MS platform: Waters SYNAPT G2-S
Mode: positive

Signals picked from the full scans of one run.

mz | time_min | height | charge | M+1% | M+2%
348.1564 | 0.92 | 4.2e2 | - | - | -
709.1236 | 0.92 | 3.8e2 | - | - | -
247.1857 | 1.00 | 1.1e3 | - | - | -
803.6388 | 1.00 | 7.8e2 | - | - | -
343.0143 | 1.00 | 5.3e2 | - | - | -
827.6547 | 1.00 | 5.2e2 | - | - | -
260.7600 | 1.00 | 4.1e2 | - | - | -
133.1014 | 1.27 | 8.1e3 | - | - | -
227.1803 | 1.27 | 6.5e3 | - | - | -
399.2476 | 1.27 | 6.4e3 | - | - | -
135.1170 | 1.27 | 4.6e3 | - | - | -
133.0647 | 1.35 | 6.1e3 | - | - | -
221.0820 | 1.35 | 5.5e3 | - | - | -
311.2364 | 1.35 | 4.5e3 | - | - | -
441.1294 | 1.41 | 9.3e3 | - | - | -
489.3177 | 1.50 | 9.1e3 | - | - | -
439.3193 | 1.50 | 4.7e3 | - | - | -
271.2056 | 1.50 | 4.3e3 | - | - | -
458.3616 | 1.62 | 4.5e3 | - | - | -
371.2571 | 1.85 | 9.1e3 | - | - | -
809.5142 | 1.85 | 5.7e3 | - | - | -
133.0859 | 1.85 | 4.7e3 | - | - | -
767.5391 | 1.85 | 4.7e3 | - | - | -
177.1122 | 1.85 | 3.3e3 | - | - | -
559.2971 | 1.91 | 9.2e3 | - | - | -
536.2954 | 1.91 | 8.3e3 | - | - | -
563.3282 | 1.91 | 7.8e3 | - | - | -
583.2973 | 1.91 | 5.2e3 | - | - | -
371.2267 | 1.91 | 4.0e3 | - | - | -
584.3040 | 1.91 | 3.9e3 | - | - | -
300.1258 | 2.00 | 9.4e3 | - | - | -
317.2255 | 2.00 | 9.2e3 | - | - | -
185.1323 | 2.00 | 9.2e3 | - | - | -
227.1427 | 2.00 | 8.8e3 | - | - | -
225.1634 | 2.00 | 8.1e3 | - | - | -
501.2893 | 2.00 | 8.1e3 | - | - | -
197.1319 | 2.00 | 8.0e3 | - | - | -
157.1010 | 2.00 | 7.8e3 | - | - | -
227.1792 | 2.00 | 7.4e3 | - | - | -
211.1478 | 2.00 | 7.3e3 | - | - | -
183.1166 | 2.00 | 6.9e3 | - | - | -
155.0853 | 2.00 | 6.9e3 | - | - | -
239.1787 | 2.00 | 6.7e3 | - | - | -
325.2522 | 2.00 | 6.5e3 | - | - | -
143.0854 | 2.00 | 6.4e3 | - | - | -
169.1010 | 2.00 | 6.4e3 | - | - | -
293.2257 | 2.00 | 6.3e3 | - | - | -
237.1629 | 2.00 | 6.0e3 | - | - | -
288.1258 | 2.00 | 5.9e3 | - | - | -
129.0693 | 2.00 | 5.6e3 | - | - | -
175.1114 | 2.00 | 5.4e3 | - | - | -
558.2491 | 2.00 | 5.1e3 | - | - | -
302.1417 | 2.00 | 4.7e3 | - | - | -
175.1482 | 2.00 | 4.2e3 | - | - | -
253.1944 | 2.00 | 4.0e3 | - | - | -
131.0856 | 2.00 | 3.9e3 | - | - | -
531.3078 | 2.00 | 3.9e3 | - | - | -
133.1011 | 2.00 | 3.7e3 | - | - | -
177.1276 | 2.00 | 3.7e3 | - | - | -
452.2794 | 2.06 | 3.7e3 | - | - | -
202.1804 | 2.06 | 1.9e3 | - | - | -
646.3304 | 2.12 | 2.2e3 | - | - | -
580.3004 | 2.12 | 1.7e3 | - | - | -
365.1563 | 2.20 | 8.2e3 | 1 | 15 | -
122.0237 | 2.20 | 5.0e3 | - | - | -
288.2166 | 2.20 | 4.7e3 | - | - | -
702.2971 | 2.20 | 3.5e3 | - | - | -
106.0288 | 2.20 | 3.2e3 | - | - | -
795.5123 | 2.20 | 2.8e3 | - | - | -
677.1851 | 2.20 | 2.3e3 | - | - | -
277.1043 | 2.20 | 2.2e3 | - | - | -
349.1826 | 2.20 | 1.6e3 | - | - | -
737.4524 | 2.20 | 1.6e3 | - | - | -
321.1303 | 2.27 | 5.1e3 | - | - | -
596.2977 | 2.27 | 3.5e3 | - | - | -
609.3855 | 2.27 | 2.8e3 | - | - | -
693.1611 | 2.27 | 2.7e3 | - | - | -
713.4204 | 2.27 | 2.5e3 | - | - | -
237.1343 | 2.27 | 2.4e3 | - | - | -
613.3388 | 2.27 | 2.4e3 | - | - | -
435.2051 | 2.27 | 2.3e3 | - | - | -
249.1344 | 2.27 | 2.1e3 | - | - | -
356.0696 | 2.27 | 2.1e3 | - | - | -
154.0498 | 2.27 | 1.8e3 | - | - | -
221.0841 | 2.27 | 1.5e3 | - | - | -
503.1051 | 2.27 | 1.1e3 | - | - | -
652.4090 | 2.35 | 9.5e3 | - | - | -
696.4344 | 2.35 | 9.2e3 | - | - | -
740.4613 | 2.35 | 7.2e3 | - | - | -
642.3583 | 2.35 | 6.9e3 | 1 | 36 | -
298.0963 | 2.35 | 5.6e3 | - | - | -
268.1468 | 2.35 | 3.1e3 | - | - | -
388.2381 | 2.35 | 2.8e3 | - | - | -
849.5042 | 2.35 | 2.4e3 | - | - | -
779.1482 | 2.35 | 2.4e3 | 1 | 71 | 78
843.5118 | 2.35 | 2.4e3 | - | - | -
233.0797 | 2.35 | 1.9e3 | - | - | -
666.1406 | 2.35 | 1.8e3 | - | - | -
706.1296 | 2.35 | 1.5e3 | - | - | -
849.5560 | 2.35 | 1.4e3 | - | - | -
105.9536 | 2.35 | 1.4e3 | - | - | -
652.1640 | 2.35 | 1.3e3 | - | - | -
798.5303 | 2.41 | 7.9e3 | - | - | -
784.4880 | 2.41 | 7.9e3 | - | - | -
828.5097 | 2.41 | 5.0e3 | - | - | -
453.1664 | 2.41 | 2.7e3 | - | - | -
831.4946 | 2.41 | 2.7e3 | - | - | -
650.1663 | 2.41 | 2.5e3 | - | - | -
211.1186 | 2.41 | 2.5e3 | - | - | -
230.1405 | 2.41 | 2.2e3 | - | - | -
550.2208 | 2.41 | 2.1e3 | - | - | -
444.3819 | 2.41 | 1.9e3 | - | - | -
662.3287 | 2.41 | 1.8e3 | - | - | -
537.1640 | 2.41 | 1.8e3 | - | - | -
134.1176 | 2.41 | 1.6e3 | - | - | -
708.1266 | 2.41 | 1.5e3 | - | - | -
124.0243 | 2.41 | 1.3e3 | - | - | -
486.3596 | 2.41 | 9.2e2 | - | - | -
139.0980 | 2.49 | 8.2e3 | - | - | -
611.1827 | 2.49 | 5.7e3 | - | - | -
248.1503 | 2.49 | 5.6e3 | - | - | -
122.0712 | 2.49 | 4.8e3 | - | - | -
266.1605 | 2.49 | 2.5e3 | - | - | -
824.5364 | 2.49 | 2.0e3 | - | - | -
516.3154 | 2.49 | 1.7e3 | - | - | -
495.2590 | 2.49 | 1.7e3 | - | - | -
724.0969 | 2.49 | 1.7e3 | - | - | -
688.1956 | 2.49 | 1.5e3 | - | - | -
284.1138 | 2.55 | 4.6e3 | - | - | -
534.2269 | 2.55 | 3.2e3 | - | - | -
103.9557 | 2.55 | 2.8e3 | - | - | -
489.3147 | 2.55 | 1.8e3 | - | - | -
282.0516 | 2.55 | 1.3e3 | - | - | -
466.2637 | 2.62 | 7.4e3 | - | - | -
428.3717 | 2.62 | 5.1e3 | 1 | 28 | -
579.2377 | 2.62 | 3.5e3 | - | - | -
484.2472 | 2.70 | 9.9e3 | 1 | 32 | -
295.2048 | 2.70 | 9.4e3 | - | - | -
354.1722 | 2.70 | 9.1e3 | 1 | 26 | -
213.1637 | 2.70 | 9.0e3 | - | - | -
395.2543 | 2.70 | 8.8e3 | 1 | 30 | -
223.1480 | 2.70 | 8.6e3 | - | - | -
225.1638 | 2.70 | 8.4e3 | - | - | -
185.1323 | 2.70 | 8.3e3 | - | - | -
463.3027 | 2.70 | 8.0e3 | - | - | -
227.1794 | 2.70 | 7.9e3 | - | - | -
155.0854 | 2.70 | 7.8e3 | - | - | -
159.1169 | 2.70 | 7.4e3 | - | - | -
237.1632 | 2.70 | 7.3e3 | - | - | -
142.0770 | 2.70 | 7.1e3 | - | - | -
426.3562 | 2.70 | 6.8e3 | 1 | 27 | -
197.1314 | 2.70 | 6.8e3 | - | - | -
761.4693 | 2.70 | 6.7e3 | 1 | 48 | -
241.1949 | 2.70 | 6.5e3 | - | - | -
171.1169 | 2.70 | 6.4e3 | - | - | -
229.1584 | 2.70 | 5.9e3 | - | - | -
178.0776 | 2.70 | 5.9e3 | - | - | -
309.2570 | 2.70 | 5.9e3 | - | - | -
194.1086 | 2.70 | 5.9e3 | - | - | -
366.1717 | 2.70 | 5.7e3 | - | - | -
295.2413 | 2.70 | 5.7e3 | - | - | -
640.3427 | 2.70 | 5.2e3 | - | - | -
603.3656 | 2.70 | 5.0e3 | - | - | -
145.1009 | 2.70 | 5.0e3 | - | - | -
129.0692 | 2.70 | 4.5e3 | - | - | -
239.1788 | 2.70 | 4.4e3 | - | - | -
195.1162 | 2.70 | 4.4e3 | - | - | -
253.1947 | 2.70 | 4.3e3 | - | - | -
561.3545 | 2.70 | 4.1e3 | - | - | -
243.1737 | 2.70 | 4.0e3 | - | - | -
444.2556 | 2.70 | 4.0e3 | - | - | -
168.0811 | 2.70 | 3.7e3 | - | - | -
263.1789 | 2.70 | 3.6e3 | - | - | -
255.1741 | 2.70 | 3.3e3 | - | - | -
463.1808 | 2.70 | 3.0e3 | - | - | -
463.2058 | 2.70 | 3.0e3 | - | - | -
463.1260 | 2.70 | 2.7e3 | - | - | -
281.2261 | 2.70 | 2.5e3 | - | - | -
201.1635 | 2.70 | 2.5e3 | - | - | -
616.1746 | 2.70 | 2.5e3 | - | - | -
185.0959 | 2.70 | 2.4e3 | - | - | -
215.1789 | 2.70 | 2.3e3 | - | - | -
192.0811 | 2.70 | 2.2e3 | - | - | -
613.1815 | 2.70 | 1.7e3 | - | - | -
411.2287 | 2.76 | 9.8e3 | - | - | -
157.1012 | 2.76 | 8.6e3 | - | - | -
152.0619 | 2.76 | 8.0e3 | - | - | -
424.3407 | 2.76 | 7.9e3 | 1 | 24 | -
703.5720 | 2.76 | 7.4e3 | - | - | -
368.1885 | 2.76 | 6.5e3 | - | - | -
241.1585 | 2.76 | 6.4e3 | - | - | -
181.1011 | 2.76 | 6.1e3 | - | - | -
143.0853 | 2.76 | 5.2e3 | - | - | -
500.2189 | 2.76 | 4.9e3 | - | - | -
277.1946 | 2.76 | 4.4e3 | - | - | -
516.2969 | 2.76 | 4.2e3 | 1 | 37 | -
596.3307 | 2.76 | 4.1e3 | - | - | -
115.0543 | 2.76 | 3.9e3 | - | - | -
156.0922 | 2.76 | 3.8e3 | - | - | -
598.3325 | 2.76 | 3.6e3 | - | - | -
249.1627 | 2.76 | 3.2e3 | - | - | -
408.2190 | 2.76 | 3.2e3 | - | - | -
251.1788 | 2.76 | 3.0e3 | - | - | -
265.1945 | 2.76 | 2.6e3 | - | - | -
340.1579 | 2.76 | 2.5e3 | - | - | -
532.3023 | 2.76 | 2.5e3 | - | - | -
215.1434 | 2.76 | 2.3e3 | - | - | -
822.5662 | 2.76 | 2.3e3 | - | - | -
279.2091 | 2.76 | 2.2e3 | - | - | -
462.2332 | 2.76 | 2.2e3 | - | - | -
342.1729 | 2.76 | 2.0e3 | - | - | -
745.5537 | 2.76 | 1.8e3 | - | - | -
580.3235 | 2.76 | 1.8e3 | - | - | -
380.1882 | 2.76 | 1.7e3 | - | - | -
291.2096 | 2.76 | 1.5e3 | - | - | -
255.2107 | 2.76 | 1.3e3 | - | - | -
400.3404 | 2.85 | 4.1e3 | - | - | -
234.1483 | 2.85 | 1.6e3 | - | - | -
794.5060 | 2.91 | 7.3e3 | - | - | -
193.1073 | 2.91 | 5.6e3 | - | - | -
552.2818 | 2.91 | 4.2e3 | - | - | -
150.0550 | 2.91 | 2.0e3 | - | - | -
577.2073 | 2.91 | 1.8e3 | - | - | -
143.0306 | 2.91 | 1.6e3 | - | - | -
631.3458 | 2.91 | 1.4e3 | - | - | -
409.1817 | 2.99 | 6.0e3 | - | - | -
169.1331 | 2.99 | 4.3e3 | - | - | -
802.4766 | 2.99 | 3.1e3 | - | - | -
149.0822 | 2.99 | 2.5e3 | - | - | -
277.1044 | 2.99 | 1.8e3 | - | - | -
666.1403 | 2.99 | 1.8e3 | - | - | -
159.0077 | 2.99 | 1.6e3 | - | - | -
668.1396 | 2.99 | 1.3e3 | - | - | -
693.1595 | 3.05 | 1.9e3 | - | - | -
454.2122 | 3.05 | 1.6e3 | - | - | -
209.1713 | 3.05 | 1.1e3 | - | - | -
263.0963 | 3.11 | 3.4e3 | - | - | -
135.1172 | 3.11 | 1.2e3 | - | - | -
552.3997 | 3.20 | 5.9e3 | - | - | -
542.2618 | 3.20 | 2.4e3 | - | - | -
316.1571 | 3.20 | 1.9e3 | - | - | -
327.2667 | 3.20 | 1.8e3 | - | - | -
530.3024 | 3.20 | 1.7e3 | - | - | -
241.2353 | 3.20 | 1.4e3 | - | - | -
343.2951 | 3.20 | 1.2e3 | - | - | -
105.0698 | 3.20 | 1.2e3 | - | - | -
166.0760 | 3.20 | 1.1e3 | - | - | -
584.2997 | 3.26 | 6.6e3 | - | - | -
538.3841 | 3.26 | 4.9e3 | - | - | -
452.2803 | 3.26 | 3.9e3 | - | - | -
652.4074 | 3.26 | 2.3e3 | - | - | -
415.0351 | 3.26 | 1.9e3 | - | - | -
674.3408 | 3.26 | 1.8e3 | - | - | -
498.2374 | 3.26 | 1.7e3 | - | - | -
253.1176 | 3.26 | 1.6e3 | - | - | -
687.1898 | 3.26 | 1.4e3 | - | - | -
476.2450 | 3.26 | 1.3e3 | - | - | -
525.2843 | 3.26 | 1.2e3 | - | - | -
310.2602 | 3.26 | 1.1e3 | - | - | -
550.3838 | 3.34 | 5.7e3 | - | - | -
487.2761 | 3.34 | 2.6e3 | - | - | -
549.3675 | 3.34 | 2.1e3 | - | - | -
325.2516 | 3.34 | 2.0e3 | - | - | -
784.4870 | 3.34 | 1.6e3 | - | - | -
718.3681 | 3.34 | 1.6e3 | - | - | -
531.2458 | 3.34 | 1.5e3 | - | - | -
282.0512 | 3.34 | 1.4e3 | - | - | -
564.3050 | 3.34 | 1.3e3 | - | - | -
443.3538 | 3.34 | 1.2e3 | - | - | -
207.0320 | 3.34 | 9.8e2 | - | - | -
548.3649 | 3.40 | 7.9e3 | 1 | 23 | -
332.2428 | 3.40 | 2.1e3 | - | - | -
572.3633 | 3.40 | 2.1e3 | - | - | -
507.2475 | 3.40 | 1.7e3 | - | - | -
706.1306 | 3.40 | 1.6e3 | - | - | -
224.1510 | 3.40 | 1.2e3 | - | - | -
124.9999 | 3.49 | 6.1e3 | - | - | -
508.3374 | 3.49 | 6.1e3 | 1 | 39 | -
514.2802 | 3.49 | 4.6e3 | - | - | -
440.3360 | 3.49 | 3.0e3 | - | - | -
258.1100 | 3.49 | 2.5e3 | - | - | -
541.2813 | 3.49 | 1.9e3 | - | - | -
594.3067 | 3.49 | 1.8e3 | - | - | -
189.1275 | 3.49 | 1.7e3 | - | - | -
510.3894 | 3.49 | 1.5e3 | - | - | -
539.3880 | 3.49 | 1.5e3 | - | - | -
191.1427 | 3.49 | 1.4e3 | - | - | -
590.1928 | 3.55 | 9.3e3 | 1 | 20 | -
574.2190 | 3.55 | 5.6e3 | 1 | 36 | -
508.3731 | 3.55 | 4.3e3 | - | - | -
442.3506 | 3.55 | 3.5e3 | - | - | -
317.2259 | 3.55 | 2.9e3 | - | - | -
536.1629 | 3.55 | 2.6e3 | - | - | -
505.3464 | 3.55 | 2.6e3 | - | - | -
591.1959 | 3.55 | 2.4e3 | - | - | -
688.3438 | 3.55 | 2.3e3 | - | - | -
666.3823 | 3.55 | 2.2e3 | - | - | -
670.3314 | 3.55 | 2.1e3 | - | - | -
416.3354 | 3.55 | 2.0e3 | - | - | -
496.3055 | 3.55 | 2.0e3 | - | - | -
139.0508 | 3.55 | 1.6e3 | - | - | -
307.2415 | 3.55 | 1.5e3 | - | - | -
497.1632 | 3.55 | 1.3e3 | - | - | -
497.4013 | 3.55 | 1.2e3 | - | - | -
386.2765 | 3.55 | 1.0e3 | - | - | -
482.3585 | 3.61 | 5.9e3 | 1 | 24 | -
191.0483 | 3.61 | 3.1e3 | - | - | -
448.2500 | 3.61 | 1.7e3 | - | - | -
357.0670 | 3.61 | 1.4e3 | - | - | -
497.1387 | 3.61 | 1.3e3 | - | - | -
342.0172 | 3.61 | 1.2e3 | - | - | -
599.4357 | 3.69 | 1.8e3 | - | - | -
644.3736 | 3.69 | 1.7e3 | - | - | -
671.3345 | 3.69 | 1.5e3 | - | - | -
340.2924 | 3.69 | 1.2e3 | - | - | -
484.2802 | 3.75 | 7.4e3 | 1 | 31 | -
468.3074 | 3.75 | 4.6e3 | 1 | 22 | -
508.2801 | 3.75 | 3.3e3 | - | - | -
466.2872 | 3.75 | 2.4e3 | - | - | -
651.5328 | 3.75 | 1.6e3 | - | - | -
497.2433 | 3.75 | 1.1e3 | - | - | -
462.2975 | 3.84 | 6.1e3 | - | - | -
564.2463 | 3.84 | 5.0e3 | 1 | 32 | -
464.3116 | 3.84 | 4.9e3 | 1 | 26 | -
627.5317 | 3.84 | 4.7e3 | 1 | 52 | -
664.3420 | 3.84 | 3.2e3 | 1 | 43 | -
213.1255 | 3.84 | 2.2e3 | - | - | -
625.5147 | 3.84 | 2.2e3 | - | - | -
836.5393 | 3.84 | 2.1e3 | - | - | -
693.1611 | 3.84 | 1.6e3 | - | - | -
652.1632 | 3.84 | 1.4e3 | - | - | -
551.6299 | 3.84 | 1.4e3 | - | - | -
478.2905 | 3.90 | 6.9e3 | 1 | 39 | -
646.3315 | 3.90 | 2.7e3 | 1 | 56 | -
650.1653 | 3.90 | 2.5e3 | - | - | -
623.5008 | 3.90 | 2.2e3 | - | - | -
705.1284 | 3.90 | 2.1e3 | - | - | -
334.3372 | 3.90 | 1.9e3 | - | - | -
394.1487 | 3.90 | 1.8e3 | - | - | -
460.2811 | 3.90 | 1.7e3 | - | - | -
558.2394 | 3.90 | 1.5e3 | - | - | -
781.1481 | 3.90 | 1.4e3 | - | - | -
313.2731 | 3.98 | 9.9e3 | 1 | 23 | -
796.5206 | 3.98 | 4.9e3 | - | - | -
524.2730 | 3.98 | 3.9e3 | - | - | -
599.5018 | 3.98 | 2.9e3 | - | - | -
808.5102 | 3.98 | 2.5e3 | - | - | -
506.2613 | 3.98 | 2.3e3 | - | - | -
552.3933 | 3.98 | 2.1e3 | - | - | -
578.1998 | 3.98 | 1.9e3 | - | - | -
822.5360 | 3.98 | 1.8e3 | - | - | -
642.3592 | 3.98 | 1.5e3 | - | - | -
708.1270 | 3.98 | 1.5e3 | - | - | -
503.1051 | 3.98 | 1.2e3 | - | - | -
580.2782 | 4.04 | 9.0e3 | - | - | -
436.2811 | 4.04 | 8.2e3 | 1 | 25 | -
483.2465 | 4.04 | 6.7e3 | - | - | -
499.2208 | 4.04 | 5.4e3 | - | - | -
503.2561 | 4.04 | 5.4e3 | 1 | 24 | -
548.3092 | 4.04 | 5.4e3 | 1 | 37 | -
485.2606 | 4.04 | 4.8e3 | - | - | -
547.2205 | 4.04 | 4.7e3 | - | - | -
431.2756 | 4.04 | 4.6e3 | - | - | -
844.5227 | 4.04 | 4.4e3 | 1 | 58 | -
523.2196 | 4.04 | 4.1e3 | - | - | -
531.2468 | 4.04 | 4.1e3 | - | - | -
476.2741 | 4.04 | 4.0e3 | - | - | -
487.2778 | 4.04 | 3.9e3 | - | - | -
114.0660 | 4.04 | 3.6e3 | - | - | -
527.0932 | 4.04 | 3.2e3 | - | - | -
516.2444 | 4.04 | 3.0e3 | - | - | -
501.2325 | 4.04 | 2.9e3 | - | - | -
530.2032 | 4.04 | 2.3e3 | - | - | -
576.3390 | 4.04 | 2.1e3 | - | - | -
629.3581 | 4.04 | 2.0e3 | - | - | -
337.2752 | 4.04 | 2.0e3 | - | - | -
666.1407 | 4.04 | 1.9e3 | - | - | -
628.1761 | 4.04 | 9.7e2 | - | - | -
113.0345 | 4.10 | 9.7e3 | - | - | -
500.2767 | 4.10 | 5.6e3 | - | - | -
343.0446 | 4.10 | 4.4e3 | - | - | -
507.2469 | 4.10 | 3.9e3 | - | - | -
518.2640 | 4.10 | 3.6e3 | 1 | 47 | -
538.2364 | 4.10 | 3.5e3 | - | - | -
798.3142 | 4.10 | 3.4e3 | - | - | -
687.3113 | 4.10 | 2.4e3 | - | - | -
305.0132 | 4.10 | 2.3e3 | - | - | -
548.2734 | 4.10 | 2.1e3 | - | - | -
588.3385 | 4.10 | 2.0e3 | - | - | -
220.1325 | 4.10 | 1.9e3 | - | - | -
501.2377 | 4.10 | 1.9e3 | - | - | -
726.0967 | 4.10 | 1.5e3 | - | - | -
610.3127 | 4.10 | 1.4e3 | - | - | -
289.0396 | 4.10 | 1.3e3 | - | - | -
112.0507 | 4.10 | 1.3e3 | - | - | -
485.2524 | 4.19 | 3.4e3 | - | - | -
572.3696 | 4.19 | 3.4e3 | - | - | -
540.3633 | 4.19 | 2.2e3 | - | - | -
445.2321 | 4.19 | 1.7e3 | - | - | -
354.2503 | 4.19 | 1.3e3 | - | - | -
